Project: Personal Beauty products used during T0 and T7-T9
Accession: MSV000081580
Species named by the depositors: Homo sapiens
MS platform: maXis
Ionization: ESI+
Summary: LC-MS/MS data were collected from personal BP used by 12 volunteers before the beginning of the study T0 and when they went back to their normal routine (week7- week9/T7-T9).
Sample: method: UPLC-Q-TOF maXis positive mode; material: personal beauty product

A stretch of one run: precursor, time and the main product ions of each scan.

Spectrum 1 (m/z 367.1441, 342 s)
(367.148, 100),(287.189, 58),(214.130, 35),(99.114, 34),(259.163, 31),(281.173, 31),(288.197, 31),(241.143, 30),
(239.110, 29),(269.176, 29),(296.029, 29),(290.263, 27),(261.171, 26),(223.133, 26),(248.133, 25),(303.172, 24),
(361.090, 24),(279.183, 22),(297.206, 22),(309.145, 22),(243.162, 21),(161.010, 20),(225.148, 20),(321.197, 20),
(295.348, 17),(227.754, 16),(223.198, 13),(244.806, 11)

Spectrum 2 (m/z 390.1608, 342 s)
(367.145, 100),(385.161, 71),(287.183, 63),(243.162, 62),(369.138, 36),(305.197, 36),(369.172, 33),(288.189, 30),
(349.151, 29),(113.138, 28),(253.214, 28),(386.163, 28),(368.149, 27),(225.153, 27),(367.179, 25),(279.181, 24),
(259.162, 24),(260.772, 24),(351.159, 24),(244.164, 23),(313.251, 23),(223.132, 22),(331.189, 22),(149.023, 22),
(241.143, 22),(271.216, 22),(261.169, 22),(172.938, 21)

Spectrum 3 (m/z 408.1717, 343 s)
(367.143, 100),(386.161, 76),(287.189, 50),(243.163, 47),(349.133, 45),(225.149, 44),(368.144, 43),(385.156, 38),
(369.152, 34),(279.183, 27),(98.980, 26),(232.013, 26),(284.138, 26),(401.127, 26),(288.210, 25),(361.732, 24),
(384.111, 24),(344.688, 24),(387.086, 24),(214.852, 23),(101.000, 23),(303.151, 23),(348.167, 22),(223.130, 21),
(261.169, 21),(305.196, 20),(226.151, 20),(350.132, 20)

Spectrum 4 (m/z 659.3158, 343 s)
(579.356, 100),(367.143, 75),(253.212, 70),(385.156, 53),(287.188, 50),(580.359, 31),(581.362, 30),(261.177, 26),
(349.135, 24),(333.166, 23),(368.157, 23),(269.178, 22),(243.154, 19),(396.922, 18),(305.193, 18),(282.284, 17),
(241.149, 17),(271.219, 16),(281.196, 16),(334.165, 16),(254.218, 16),(214.814, 15),(268.257, 15),(270.198, 15),
(619.882, 15),(246.208, 14),(288.190, 14),(582.368, 14)

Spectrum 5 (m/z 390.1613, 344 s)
(367.145, 100),(369.148, 49),(243.160, 42),(385.151, 41),(287.193, 31),(368.145, 28),(261.171, 24),(386.158, 23),
(269.166, 21),(305.197, 21),(287.232, 18),(149.026, 17),(237.128, 17),(279.176, 16),(348.920, 16),(259.154, 16),
(223.139, 16),(249.255, 15),(387.164, 15),(241.140, 15),(225.175, 14),(367.052, 14),(377.300, 14),(289.217, 13),
(253.211, 13),(247.150, 13),(280.180, 13),(367.193, 13)

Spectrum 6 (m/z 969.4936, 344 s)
(579.358, 100),(253.215, 77),(367.146, 59),(287.187, 50),(349.135, 45),(809.573, 43),(385.153, 40),(333.167, 37),
(254.218, 32),(269.177, 31),(580.362, 30),(660.367, 26),(368.153, 23),(581.359, 21),(270.182, 19),(810.577, 17),
(811.585, 16),(232.237, 15),(350.136, 15),(350.202, 15),(563.389, 14),(305.206, 13),(349.172, 13),(355.150, 13),
(231.250, 13),(253.248, 13),(311.189, 12),(681.318, 12)

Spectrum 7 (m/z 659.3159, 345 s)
(253.213, 100),(367.141, 43),(287.189, 33),(333.168, 28),(288.197, 25),(269.182, 22),(579.356, 21),(261.171, 18),
(385.160, 18),(581.365, 18),(350.129, 17),(346.018, 15),(133.105, 14),(243.163, 14),(283.277, 14),(254.215, 14),
(369.169, 13),(485.431, 13),(162.018, 13),(390.174, 13),(102.063, 12),(244.172, 12),(257.231, 12),(597.386, 12),
(223.133, 12),(503.426, 12),(563.379, 12),(225.154, 11)

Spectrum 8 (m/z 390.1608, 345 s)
(367.144, 100),(287.186, 77),(385.155, 55),(349.139, 50),(261.174, 47),(223.135, 43),(259.157, 41),(368.153, 39),
(369.168, 35),(386.163, 32),(369.138, 30),(311.214, 30),(269.189, 28),(377.153, 28),(387.154, 27),(333.265, 26),
(159.099, 26),(226.155, 25),(149.047, 25),(79.020, 24),(241.103, 24),(253.208, 23),(367.190, 22),(224.144, 21),
(348.152, 21),(269.160, 21),(293.210, 21),(333.146, 20)

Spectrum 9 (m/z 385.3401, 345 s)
(282.277, 100),(385.343, 55),(283.281, 31),(243.166, 29),(367.205, 23),(221.086, 18),(369.148, 18),(104.063, 17),
(349.280, 17),(368.143, 17),(284.286, 17),(182.825, 16),(107.072, 16),(367.142, 16),(367.235, 16),(326.258, 16),
(199.093, 15),(177.875, 14),(191.209, 14),(287.190, 14),(275.257, 13),(328.211, 13),(329.224, 13),(285.157, 13),
(270.182, 12),(290.273, 10),(349.180, 10),(323.124, 9)

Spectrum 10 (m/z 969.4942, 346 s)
(579.361, 100),(253.213, 80),(580.359, 60),(367.145, 43),(581.358, 41),(385.151, 40),(810.590, 39),(563.394, 34),
(809.578, 27),(333.167, 27),(349.130, 23),(305.200, 22),(287.187, 21),(269.173, 21),(355.149, 20),(248.255, 19),
(351.123, 15),(243.166, 14),(601.338, 13),(240.236, 13),(241.140, 13),(285.174, 12),(350.199, 12),(515.379, 12),
(289.227, 12),(350.250, 12),(890.554, 12),(261.169, 11)

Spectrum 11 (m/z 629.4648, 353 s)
(275.257, 100),(107.069, 39),(276.263, 19),(355.212, 8),(275.318, 5),(89.058, 5),(254.147, 5),(254.258, 5),
(187.026, 5),(275.191, 4),(106.959, 4),(278.337, 4),(255.185, 4),(97.098, 4),(277.257, 4),(125.078, 3),
(214.220, 3),(551.987, 3),(189.021, 3),(275.017, 3),(274.009, 3),(280.330, 3),(355.254, 3),(108.072, 3),
(592.968, 3),(213.217, 3),(548.367, 3),(547.379, 2)

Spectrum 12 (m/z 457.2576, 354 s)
(319.284, 100),(151.096, 26),(320.286, 20),(377.325, 13),(133.084, 12),(89.058, 10),(107.067, 6),(195.121, 6),
(321.284, 6),(378.325, 5),(275.257, 5),(355.213, 4),(177.113, 4),(187.024, 4),(103.051, 4),(379.332, 3),
(213.220, 3),(353.933, 3),(152.097, 3),(111.077, 3),(313.195, 3),(437.208, 3),(395.142, 3),(257.247, 2),
(332.261, 2),(306.282, 2),(437.310, 2),(113.134, 2)
